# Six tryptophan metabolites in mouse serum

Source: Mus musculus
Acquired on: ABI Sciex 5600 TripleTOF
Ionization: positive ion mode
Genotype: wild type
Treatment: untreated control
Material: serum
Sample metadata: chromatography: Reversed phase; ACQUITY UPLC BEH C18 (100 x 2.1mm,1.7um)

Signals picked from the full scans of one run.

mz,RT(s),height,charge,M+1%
375.251,922,6.3e3,-,-
339.184,922,5.5e3,1,33
376.319,922,5.1e3,-,-
346.264,922,4.8e3,-,-
324.290,922,3.7e3,-,-
337.234,922,2.7e3,-,-
327.227,922,2.6e3,1,34
618.430,922,2.3e3,-,-
347.261,922,2.2e3,-,-
329.272,924,3.9e3,2,39
321.240,924,3.7e3,-,-
644.381,924,3.0e3,-,-
378.210,924,2.6e3,-,-
227.200,924,2.2e3,-,-
547.509,924,2.1e3,-,-
544.342,927,4.0e3,-,-
504.308,927,3.4e3,-,-
524.373,929,1.6e6,1,45
546.355,929,2.6e5,1,29
482.325,929,2.6e4,1,27
552.333,929,1.1e4,-,-
543.346,929,9.2e3,-,-
281.663,929,8.9e3,2,35
614.343,929,6.2e3,1,35
506.363,929,4.4e3,-,-
311.163,929,4.0e3,2,45
562.327,929,3.0e3,-,-
290.650,929,2.8e3,2,60
862.549,929,2.8e3,-,-
619.291,929,2.6e3,-,-
294.190,929,2.4e3,-,-
616.431,931,3.9e3,-,-
864.562,931,3.5e3,-,-
423.253,934,9.1e3,1,35
309.203,934,4.6e3,-,-
902.541,934,2.6e3,-,-
382.228,934,2.6e3,-,-
570.385,934,2.4e3,-,-
608.322,934,2.3e3,-,-
124.964,934,2.3e3,-,-
397.384,936,4.6e3,-,-
594.452,939,3.4e3,-,-
398.389,943,2.2e3,-,-
376.320,946,2.2e4,1,26
336.326,946,1.4e4,1,24
310.311,946,5.0e3,1,23
429.320,946,2.8e3,-,-
424.365,946,2.7e3,1,37
573.365,946,2.1e3,-,-
468.390,946,2.1e3,-,-
550.388,948,1.8e4,1,29
572.370,948,3.5e3,-,-
482.326,950,1.2e5,1,23
504.306,950,6.5e3,-,-
531.811,950,2.4e3,2,100
555.355,953,1.5e4,1,38
290.650,953,1.1e4,2,34
808.038,953,6.9e3,1,55
291.649,953,5.3e3,-,-
464.315,953,2.8e3,-,-
524.371,955,4.6e6,1,33
546.355,955,2.5e5,1,31
552.334,955,3.6e4,2,59
627.473,955,3.4e4,1,36
522.710,955,3.0e4,-,-
814.016,955,2.7e4,2,75
543.346,955,2.1e4,2,65
506.362,955,1.8e4,1,31
281.663,955,1.4e4,2,30
805.531,955,1.3e4,2,57
551.332,955,9.9e3,2,52
535.356,955,9.5e3,2,68
813.015,955,7.7e3,-,-
797.039,955,7.0e3,2,102
311.163,955,6.6e3,2,51
538.351,955,4.1e3,-,-
312.162,955,3.8e3,-,-
294.189,955,3.4e3,-,-
273.674,955,3.2e3,-,-
289.650,955,2.7e3,-,-
619.293,955,2.5e3,-,-
290.149,955,2.4e3,-,-
628.293,955,2.4e3,-,-
310.164,955,2.1e3,-,-
550.830,958,8.1e3,-,-
562.328,958,4.5e3,-,-
626.298,958,3.3e3,-,-
627.298,958,2.7e3,-,-
294.691,958,2.3e3,-,-
614.339,960,3.8e3,1,45
616.270,960,3.4e3,-,-
608.323,960,2.5e3,1,45
556.445,962,2.3e3,-,-
425.267,965,8.3e3,1,37
329.270,965,5.6e3,-,-
420.311,965,2.8e3,-,-
507.273,967,8.6e3,-,-
285.223,969,4.9e3,1,24
303.233,972,8.7e4,1,23
572.370,972,3.7e4,1,33
508.341,972,1.3e4,1,30
359.153,972,5.9e3,1,24
538.388,972,2.6e3,-,-
550.388,974,1.8e5,1,32
352.322,974,3.5e4,1,27
303.658,974,3.2e3,-,-
294.672,974,3.0e3,-,-
374.304,977,4.3e4,1,28
725.617,977,3.0e3,-,-
380.278,977,2.3e3,-,-
355.285,981,1.7e4,1,26
337.275,981,6.3e3,-,-
377.267,981,4.3e3,1,24
263.238,981,3.6e3,-,-
580.435,981,2.1e3,1,34
279.233,986,8.6e4,1,20
335.153,986,8.4e3,-,-
401.266,986,4.6e3,-,-
261.222,986,4.0e3,-,-
337.149,986,3.9e3,-,-
379.285,986,2.9e3,-,-
323.196,986,2.8e3,1,33
317.179,986,2.6e3,-,-
466.330,988,1.1e4,-,-
552.403,988,4.8e3,-,-
508.376,988,3.3e3,-,-
374.304,993,9.1e3,1,31
510.392,996,3.0e4,1,29
468.346,996,1.2e4,1,26
532.374,996,3.8e3,1,31
380.278,998,6.9e3,1,24
309.279,1000,2.4e3,1,23
538.387,1003,2.2e4,1,31
650.440,1003,8.0e3,1,37
377.266,1005,7.7e4,1,23
355.285,1005,6.8e4,1,24
337.274,1005,2.4e4,1,20
263.237,1005,2.0e4,1,20
372.311,1005,8.6e3,1,25
245.227,1005,4.7e3,-,-
311.295,1005,4.5e3,1,26
560.370,1005,4.0e3,1,33
411.205,1005,3.1e3,-,-
439.237,1005,2.2e3,1,30
576.402,1007,3.8e3,-,-
427.282,1012,4.0e3,-,-
405.300,1012,2.6e3,-,-
293.284,1012,2.2e3,-,-
367.190,1015,1.2e4,1,25
229.216,1015,4.5e3,-,-
326.163,1015,2.5e3,-,-
341.166,1015,2.4e3,-,-
526.431,1015,2.0e3,-,-
482.405,1017,4.0e3,-,-
351.290,1017,2.7e3,1,26
487.361,1017,2.4e3,1,30
374.303,1019,7.3e3,1,25
443.335,1019,6.6e3,1,23
438.380,1019,5.8e3,-,-
352.321,1019,5.2e3,1,24
394.353,1019,3.5e3,1,31
380.277,1024,5.9e3,-,-
496.340,1026,5.1e3,1,29
538.387,1029,1.6e5,1,35
560.369,1029,2.7e4,1,38
399.309,1029,5.7e3,1,22
317.248,1029,4.9e3,1,24
288.671,1029,3.1e3,-,-
297.658,1029,2.6e3,-,-
361.274,1029,2.5e3,-,-
583.387,1029,2.4e3,-,-
377.327,1029,2.2e3,-,-
373.219,1029,2.2e3,-,-
256.263,1034,6.7e3,1,20
341.305,1036,2.5e3,-,-
336.327,1036,2.4e3,1,28
374.303,1038,5.7e3,-,-
346.274,1038,3.5e3,-,-
359.315,1038,3.5e3,-,-
329.248,1041,3.5e5,1,27
311.237,1041,1.8e4,1,21
385.168,1041,1.5e4,1,33
373.213,1041,1.2e4,1,28
367.194,1041,6.2e3,1,27
305.248,1041,5.0e3,-,-
657.483,1041,4.9e3,-,-
383.167,1041,4.8e3,-,-
383.220,1041,3.3e3,-,-
343.263,1041,3.1e3,-,-
352.324,1041,3.0e3,-,-
382.162,1041,3.0e3,-,-
506.224,1041,2.7e3,1,45
306.252,1041,2.3e3,-,-
426.307,1041,2.0e3,-,-
627.295,1043,4.8e3,1,31
383.367,1043,3.3e3,1,26
600.428,1043,3.0e3,-,-
255.232,1048,3.5e4,1,19
237.222,1048,2.1e4,1,17
352.178,1048,7.1e3,1,34
